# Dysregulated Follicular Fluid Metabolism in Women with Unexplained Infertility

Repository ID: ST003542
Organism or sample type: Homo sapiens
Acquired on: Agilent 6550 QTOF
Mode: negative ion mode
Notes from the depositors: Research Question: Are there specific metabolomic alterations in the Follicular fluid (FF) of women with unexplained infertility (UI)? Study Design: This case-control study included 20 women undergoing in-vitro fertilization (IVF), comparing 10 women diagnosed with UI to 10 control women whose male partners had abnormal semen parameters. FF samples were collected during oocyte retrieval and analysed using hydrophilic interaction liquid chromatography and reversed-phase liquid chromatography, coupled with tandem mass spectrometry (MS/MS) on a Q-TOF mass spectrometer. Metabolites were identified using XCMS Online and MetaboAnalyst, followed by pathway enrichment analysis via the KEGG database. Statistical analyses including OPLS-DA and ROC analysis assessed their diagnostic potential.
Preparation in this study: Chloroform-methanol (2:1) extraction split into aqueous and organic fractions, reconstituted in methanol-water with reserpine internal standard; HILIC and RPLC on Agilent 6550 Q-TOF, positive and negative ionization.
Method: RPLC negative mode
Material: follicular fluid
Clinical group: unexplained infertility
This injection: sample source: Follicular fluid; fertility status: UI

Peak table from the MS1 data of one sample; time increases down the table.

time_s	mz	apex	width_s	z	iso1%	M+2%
751	927.6633	2.3e3	31	-	-	-
756	628.5535	2.1e3	31	-	-	-
760	863.6590	5.4e3	59	1	49	47
760	879.5748	5.0e3	40	-	-	-
760	917.6322	4.5e3	50	1	45	-
760	881.5700	3.1e3	77	-	-	-
760	875.6638	2.9e3	44	-	-	-
769	911.6251	2.9e3	41	-	-	-
769	895.5906	2.8e3	37	-	-	-
775	965.5576	3.7e3	55	-	-	-
775	893.5904	3.7e3	54	-	-	-
779	503.0004	3.8e3	41	-	-	-
779	967.5617	3.5e3	50	-	-	-
779	288.9944	3.4e3	101	-	-	-
784	382.9998	4.4e3	41	-	-	-
784	544.8358	2.9e3	196	-	-	-
784	540.8395	2.5e3	105	-	-	-
784	909.0151	2.2e3	101	-	-	-
788	262.9936	4.3e3	101	-	-	-
788	218.9840	3.8e3	55	-	-	-
788	542.8383	3.5e3	244	-	-	-
788	367.2576	2.7e3	134	-	-	-
788	208.9817	2.2e3	27	-	-	-
793	423.3199	3.7e3	248	-	-	-
793	263.0064	2.8e3	36	-	-	-
793	208.9983	2.6e3	36	-	-	-
793	217.0079	2.4e3	31	-	-	-
793	508.8769	2.2e3	50	-	-	-
793	933.0149	2.1e3	18	-	-	-
797	528.2984	2.6e3	214	-	-	-
797	891.0148	2.4e3	64	-	-	-
797	919.0176	2.4e3	83	-	-	-
802	927.0165	2.3e3	41	-	-	-
806	246.9937	5.7e3	260	-	-	-
806	290.9920	4.7e3	41	-	-	-
806	300.9945	4.7e3	121	-	-	-
806	238.9910	3.4e3	140	-	-	-
811	152.9933	3.5e3	260	-	-	-
811	188.9945	3.0e3	166	-	-	-
815	320.9919	4.5e3	69	-	-	-
815	957.0178	2.3e3	41	-	-	-
820	241.0039	3.5e3	239	-	-	-
820	790.5182	2.8e3	94	-	-	-
820	223.0158	2.5e3	93	-	-	-
830	298.9878	5.8e3	42	-	-	-
830	299.0078	4.4e3	42	-	-	-
834	256.9900	4.0e3	136	-	-	-
834	184.8741	2.6e3	103	-	-	-
834	220.9975	2.6e3	69	-	-	-
834	233.8598	2.5e3	52	-	-	-
839	267.0031	5.2e3	96	-	-	-
839	767.5353	4.0e3	264	-	-	-
839	260.9911	3.9e3	145	-	-	-
839	156.8918	2.7e3	141	-	-	-
844	768.5313	4.6e3	255	-	-	-
844	230.9835	4.4e3	57	-	-	-
844	853.5651	3.1e3	197	-	-	-
844	141.8650	2.7e3	52	-	-	-
844	877.4873	2.7e3	156	-	-	-
844	205.8347	2.6e3	43	-	-	-
848	941.0171	2.0e3	38	-	-	-
858	852.5621	5.4e3	236	-	-	-
858	263.0061	3.2e3	43	-	-	-
863	903.5111	2.4e3	81	-	-	-
868	344.9939	4.4e3	131	-	-	-
868	206.9851	3.2e3	114	-	-	-
868	881.5154	2.5e3	100	-	-	-
868	776.5301	2.5e3	109	-	-	-
868	887.0133	2.5e3	212	-	-	-
868	913.0149	2.4e3	81	-	-	-
868	602.5208	2.4e3	33	-	-	-
872	879.5115	4.0e3	189	-	-	-
872	910.4391	3.5e3	189	-	-	-
872	912.4489	2.7e3	170	-	-	-
877	841.5236	6.2e3	246	-	-	-
877	874.4781	5.0e3	207	1	53	108
877	938.4654	2.6e3	142	-	-	-
877	860.5068	2.5e3	152	-	-	-
877	917.0166	2.1e3	98	-	-	-
882	832.5880	5.7e3	202	-	-	-
882	282.9774	5.6e3	72	-	-	-
882	232.9808	5.2e3	174	-	-	-
882	328.9913	5.1e3	169	-	-	-
882	744.5419	4.2e3	243	-	-	-
882	207.0008	3.1e3	114	-	-	-
882	921.0142	2.4e3	153	-	-	-
887	290.9825	5.3e3	100	-	-	-
887	448.9965	5.3e3	154	-	-	-
887	868.5489	4.8e3	207	-	-	-
887	218.9884	4.7e3	90	-	-	-
887	902.5045	4.0e3	202	2	63	-
887	778.5404	2.8e3	175	-	-	-
887	878.5752	2.7e3	147	-	-	-
891	278.9859	5.1e3	58	-	-	-
891	288.9963	3.6e3	109	-	-	-
891	800.5263	3.4e3	231	-	-	-
891	936.4567	2.8e3	152	-	-	-
896	230.9833	5.9e3	48	-	-	-
896	904.5105	3.7e3	165	2	61	-
896	908.4367	3.0e3	171	-	-	-
896	934.4391	2.5e3	138	-	-	-
896	911.0155	2.4e3	104	-	-	-
896	935.0156	2.4e3	57	-	-	-
901	872.5690	2.2e3	38	-	-	-
906	843.5343	5.9e3	243	-	-	-
906	414.9943	5.0e3	211	-	-	-
906	292.9795	4.9e3	43	-	-	-
906	770.5531	4.2e3	222	-	-	-
906	270.9955	3.6e3	43	-	-	-
906	256.9972	3.5e3	47	-	-	-
906	945.0139	2.3e3	43	-	-	-
910	806.5604	3.3e3	157	-	-	-
910	196.9974	3.2e3	146	-	-	-
910	869.5529	2.5e3	110	-	-	-
916	278.9828	5.6e3	57	-	-	-
916	848.5687	5.6e3	129	-	-	-
916	279.0005	4.3e3	99	-	-	-
916	870.5542	3.9e3	221	-	-	-
916	232.9980	3.1e3	160	-	-	-
916	790.5155	2.3e3	52	-	-	-
920	857.6005	3.7e3	86	-	-	-
920	238.9929	2.8e3	34	-	-	-
920	602.5205	2.5e3	76	-	-	-
925	743.5321	4.3e3	255	-	-	-
925	939.0144	2.4e3	129	-	-	-
925	833.5098	2.2e3	47	-	-	-
930	342.9894	5.8e3	239	-	-	-
930	191.0139	5.2e3	278	-	-	-
935	230.9864	6.2e3	33	-	-	-
935	880.5129	4.5e3	207	-	-	-
935	167.0157	2.7e3	128	-	-	-
935	895.0115	2.4e3	38	-	-	-
944	392.9921	5.4e3	231	-	-	-
944	589.0018	4.2e3	243	-	-	-
944	234.9943	3.5e3	244	-	-	-
944	961.0165	2.1e3	37	-	-	-
948	168.8294	4.7e3	198	-	-	-
948	208.9808	3.6e3	161	-	-	-
948	238.9910	3.2e3	33	-	-	-
953	268.9908	5.2e3	231	-	-	-
958	230.9984	4.0e3	47	-	-	-
958	208.9984	3.4e3	161	-	-	-
958	919.0138	2.4e3	33	-	-	-
958	943.0130	2.2e3	56	-	-	-
963	207.0004	4.0e3	81	-	-	-
963	417.0644	3.3e3	248	-	-	-
963	897.0151	2.4e3	221	-	-	-
972	130.8857	5.2e3	207	-	-	-
972	270.9958	3.3e3	34	-	-	-
972	132.8828	2.3e3	29	-	-	-
976	913.0118	2.1e3	33	-	-	-
981	128.8885	5.2e3	202	-	-	-
981	905.5752	3.1e3	65	-	-	-
981	150.8849	2.5e3	71	-	-	-
986	170.8291	4.9e3	32	-	-	-
986	269.8331	2.8e3	27	-	-	-
986	836.6319	2.5e3	32	-	-	-
986	207.8320	2.5e3	22	-	-	-
991	233.8589	3.3e3	27	-	-	-
995	164.9232	6.0e3	77	-	-	-
995	793.5847	5.5e3	53	-	-	-
995	238.9889	3.2e3	48	-	-	-
1000	312.9937	6.1e3	250	-	-	-
1000	683.0065	6.1e3	252	-	-	-
1000	428.9944	5.7e3	260	-	-	-
1000	858.6623	5.4e3	71	-	-	-
1000	426.9949	5.2e3	261	-	-	-
1000	256.9809	4.8e3	58	-	-	-
1000	862.5364	4.8e3	21	-	-	-
1000	256.9974	4.4e3	58	-	-	-
1000	856.6499	3.1e3	45	-	-	-
1000	832.6489	2.6e3	50	-	-	-
1004	288.9931	6.4e3	21	-	-	-
1004	174.9516	6.3e3	53	-	-	-
1004	705.0058	6.3e3	243	-	-	-
1004	667.0060	6.3e3	243	-	-	-
1004	621.0027	6.3e3	252	-	-	-
1004	681.0037	6.3e3	247	-	-	-
1004	222.9934	6.2e3	247	-	-	-
1004	212.9929	6.2e3	29	-	-	-
1004	661.0039	6.1e3	252	-	-	-
1004	743.0080	6.1e3	239	-	-	-
1004	761.0085	6.1e3	234	-	-	-
1004	715.0075	6.1e3	243	-	-	-
1004	693.0063	6.1e3	248	-	-	-
1004	210.9941	6.0e3	31	-	-	-
1004	727.0071	6.0e3	243	-	-	-
1004	695.0053	6.0e3	247	-	-	-
1004	182.9846	6.0e3	236	-	-	-
1004	675.0050	6.0e3	248	-	-	-
1004	769.0073	6.0e3	243	-	-	-
1004	801.0095	6.0e3	234	-	-	-
1004	779.0094	6.0e3	239	-	-	-
1004	639.0029	5.9e3	252	-	-	-
1004	757.0081	5.9e3	239	-	-	-
1004	641.0032	5.9e3	247	-	-	-
1004	737.0059	5.8e3	234	-	-	-
1004	793.0092	5.8e3	239	-	-	-
1004	659.0047	5.8e3	247	-	-	-
1004	689.0061	5.8e3	243	-	-	-
1004	713.0062	5.8e3	243	-	-	-
1004	559.0007	5.8e3	256	-	-	-
1004	709.0079	5.7e3	248	-	-	-
1004	653.0046	5.7e3	247	-	-	-
1004	755.0078	5.7e3	239	-	-	-
1004	671.0051	5.7e3	243	-	-	-
1004	635.0041	5.7e3	248	-	-	-
1004	759.0094	5.7e3	243	-	-	-
1004	707.0062	5.7e3	243	-	-	-
1004	691.0065	5.7e3	243	-	-	-
1004	765.0103	5.6e3	243	-	-	-
1004	128.9933	5.6e3	21	-	-	-
1004	673.0053	5.6e3	256	-	-	-
1004	711.0068	5.6e3	248	-	-	-
1004	861.0103	5.6e3	22	-	-	-
1004	795.0098	5.6e3	243	-	-	-
1004	721.0069	5.6e3	243	-	-	-
1004	771.0080	5.5e3	243	-	-	-
1004	202.9901	5.5e3	246	-	-	-
1004	685.0059	5.5e3	252	-	-	-
1004	783.0098	5.5e3	239	-	-	-
1004	723.0072	5.5e3	256	-	-	-
1004	731.0062	5.5e3	247	-	-	-
1004	703.0068	5.4e3	248	-	-	-
1004	833.0112	5.4e3	239	-	-	-
1004	827.0116	5.4e3	239	-	-	-
1004	745.0076	5.4e3	248	-	-	-
1004	789.0093	5.4e3	239	-	-	-
1004	829.0112	5.4e3	239	-	-	-
1004	865.0095	5.3e3	22	-	-	-
1004	725.0073	5.3e3	243	-	-	-
1004	763.0074	5.3e3	243	-	-	-
1004	811.0094	5.3e3	234	-	-	-
1004	166.9896	5.3e3	246	-	-	-
1004	815.0115	5.3e3	248	-	-	-
1004	851.0115	5.2e3	239	-	-	-
1004	735.0072	5.2e3	248	2	99	-
1004	773.0089	5.2e3	243	-	-	-
1004	749.0076	5.2e3	243	-	-	-
1004	857.5096	5.2e3	40	-	-	-
1004	775.0082	5.2e3	248	-	-	-
1004	797.0110	5.2e3	239	-	-	-
1004	813.0101	5.1e3	243	-	-	-
1004	739.0069	5.0e3	248	-	-	-
1004	777.0093	5.0e3	239	-	-	-
1004	781.0089	5.0e3	243	-	-	-
1004	717.0064	5.0e3	252	-	-	-
1004	787.0085	5.0e3	243	-	-	-
1004	158.9838	5.0e3	31	-	-	-
1004	809.0100	5.0e3	248	-	-	-
1004	791.0103	4.9e3	252	-	-	-
1004	847.0122	4.9e3	248	-	-	-
1004	741.0090	4.9e3	252	-	-	-
1004	843.0109	4.8e3	243	-	-	-
1004	807.0105	4.8e3	248	-	-	-
1004	805.0106	4.8e3	252	-	-	-
1004	206.9851	4.8e3	71	-	-	-
1004	893.0135	4.7e3	248	-	-	-
1004	799.0103	4.7e3	243	-	-	-
1004	803.0106	4.6e3	239	-	-	-
1004	753.0083	4.6e3	252	-	-	-
1004	767.0091	4.6e3	248	-	-	-
1004	841.0121	4.6e3	243	-	-	-
1004	176.9938	4.5e3	241	-	-	-
1004	831.0104	4.5e3	252	-	-	-
1004	911.0131	4.5e3	74	-	-	-
1004	821.0116	4.5e3	252	-	-	-
1004	309.1671	4.5e3	12	-	-	-
1004	837.0118	4.4e3	252	-	-	-
1004	839.0115	4.4e3	252	-	-	-
1004	817.0123	4.4e3	252	-	-	-
1004	883.0122	4.3e3	248	-	-	-
1004	859.0127	4.2e3	252	-	-	-
1004	234.9925	4.1e3	27	-	-	-
1004	174.9949	4.0e3	183	-	-	-
1004	144.9888	4.0e3	34	-	-	-
1004	849.0123	3.9e3	252	-	-	-
1004	907.0134	3.9e3	257	-	-	-
1004	164.9932	3.8e3	252	-	-	-
1004	132.9875	3.3e3	247	-	-	-
1008	687.5344	5.8e3	73	-	-	-
1008	765.5525	5.7e3	219	-	-	-
1008	315.0010	5.5e3	40	-	-	-
1008	112.9827	4.5e3	264	-	-	-
1008	745.5405	4.0e3	241	-	-	-
1008	763.5397	3.0e3	81	-	-	-
1012	114.9307	5.3e3	17	-	-	-
1012	200.8007	5.1e3	99	-	-	-
1012	100.9246	4.7e3	17	-	-	-
1012	132.9194	4.0e3	17	-	-	-
1012	118.9246	3.8e3	17	-	-	-
1012	124.9975	3.1e3	17	-	-	-
1012	113.9232	2.9e3	17	-	-	-
1015	207.8319	5.4e3	40	-	-	-
1015	598.2798	5.4e3	19	-	-	-
1015	478.2858	5.2e3	23	-	-	-
1015	612.3211	4.9e3	23	-	-	-
1015	616.2833	4.9e3	23	-	-	-
1015	582.3085	4.3e3	23	-	-	-
1015	604.2997	4.2e3	23	-	-	-
1015	538.3062	4.0e3	19	-	-	-
1015	203.7946	4.0e3	99	-	-	-
1015	122.8909	3.7e3	40	-	-	-
1015	452.2713	3.6e3	23	-	-	-
1015	552.3003	3.6e3	25	-	-	-
1015	636.2512	3.5e3	19	-	-	-
1015	143.8619	3.3e3	36	-	-	-
1015	227.8819	3.0e3	22	-	-	-
1015	279.2275	2.9e3	19	-	-	-
1015	608.3117	2.8e3	19	-	-	-
1015	235.8537	2.5e3	22	-	-	-
1015	660.2500	2.5e3	19	-	-	-
1015	638.2570	2.3e3	19	-	-	-
1015	149.8950	2.2e3	25	-	-	-
1015	600.2806	2.1e3	19	-	-	-
1015	159.8558	2.0e3	43	-	-	-
1015	218.0271	1.8e3	19	-	-	-
1015	622.2792	1.7e3	19	-	-	-
1022	141.8648	6.3e3	42	-	-	-
1022	205.8347	5.9e3	57	-	-	-
1022	177.8400	5.5e3	50	-	-	-
1022	189.8650	4.4e3	26	-	-	-
1022	502.2636	3.4e3	19	-	-	-
1022	183.8754	2.5e3	28	-	-	-
1022	224.8441	2.5e3	26	-	-	-
1022	224.0573	2.4e3	15	-	-	-
1022	512.2910	2.1e3	15	-	-	-
1022	648.2056	2.1e3	19	-	-	-
1022	642.1907	2.1e3	19	-	-	-
1022	188.8672	1.7e3	25	-	-	-
1022	267.8469	1.7e3	25	-	-	-
1022	670.2105	1.6e3	15	-	-	-
1022	127.8671	1.5e3	33	-	-	-
1025	179.8376	5.6e3	54	-	-	-
1025	168.8682	2.4e3	26	-	-	-
1025	103.9168	2.0e3	25	-	-	-
1025	125.8699	1.9e3	42	-	-	-
1025	227.8403	1.2e3	15	-	-	-
1025	190.8500	9.1e2	19	-	-	-
1025	226.8849	8.5e2	16	-	-	-
1025	167.9044	7.7e2	23	-	-	-
1025	136.8596	7.6e2	30	-	-	-
1031	265.8449	2.5e3	48	-	-	-
1031	165.8348	9.7e2	43	-	-	-
1031	120.9340	7.7e2	27	-	-	-
1031	137.0203	4.9e2	28	-	-	-
1034	263.8472	3.4e3	44	-	-	-
1034	118.0265	1.1e3	34	-	-	-
1037	154.9237	1.3e3	38	-	-	-
1037	262.8504	9.8e2	13	-	-	-
1037	245.8833	4.1e2	14	-	-	-
1038	134.8626	2.0e3	36	-	-	-
1038	238.9935	8.9e2	18	-	-	-
1038	282.9885	5.8e2	10	-	-	-
1038	178.8299	5.8e2	24	-	-	-
1038	270.9737	4.0e2	15	-	-	-
1038	142.8698	3.0e2	19	-	-	-
1041	176.9753	1.4e3	10	-	-	-
1041	148.9795	1.3e3	23	-	-	-
1041	166.9465	1.3e3	20	-	-	-
1041	149.9798	1.0e3	23	-	-	-
1041	299.8233	7.7e2	29	-	-	-
1041	222.9809	7.4e2	23	-	-	-
1041	211.9951	6.7e2	18	-	-	-
1041	229.0052	6.1e2	15	-	-	-
1041	204.8233	6.0e2	19	-	-	-
1041	126.8999	5.1e2	27	-	-	-
1041	184.9998	5.0e2	28	-	-	-
1041	181.9735	3.9e2	18	-	-	-
1041	413.6434	3.4e2	16	-	-	-
1042	150.9764	3.9e3	21	-	-	-
1042	132.8832	1.7e3	32	-	-	-
1042	138.9524	1.2e3	24	-	-	-
1042	264.8483	1.1e3	20	-	-	-
1042	139.9515	9.2e2	16	-	-	-
1042	165.9913	7.7e2	18	-	-	-
1042	212.9521	7.6e2	25	-	-	-
1042	106.9872	6.5e2	18	-	-	-
1042	210.9967	6.3e2	20	-	-	-
1042	120.9694	6.3e2	31	-	-	-
1042	238.9341	5.7e2	7	-	-	-
1042	193.9862	4.5e2	15	-	-	-
1042	237.9961	3.9e2	16	-	-	-
1042	123.0042	3.7e2	18	-	-	-
1045	152.9746	5.3e3	30	-	-	-
1045	140.9491	3.6e3	23	-	-	-
1045	186.9511	2.0e3	27	-	-	-
1045	122.9810	1.7e3	20	-	-	-
1045	198.9610	1.1e3	18	-	-	-
1045	226.9575	8.7e2	13	-	-	-
1045	136.9100	8.1e2	33	-	-	-
1045	301.8194	7.5e2	32	-	-	-
1045	272.9625	6.8e2	20	-	-	-
1045	121.9863	5.2e2	21	-	-	-
1045	258.9935	4.8e2	17	-	-	-
1045	183.9576	4.1e2	13	-	-	-
1045	261.9765	3.4e2	13	-	-	-
1045	304.8730	3.1e2	14	-	-	-
1048	170.9409	4.9e3	28	-	-	-
1048	168.9446	4.4e3	25	-	-	-
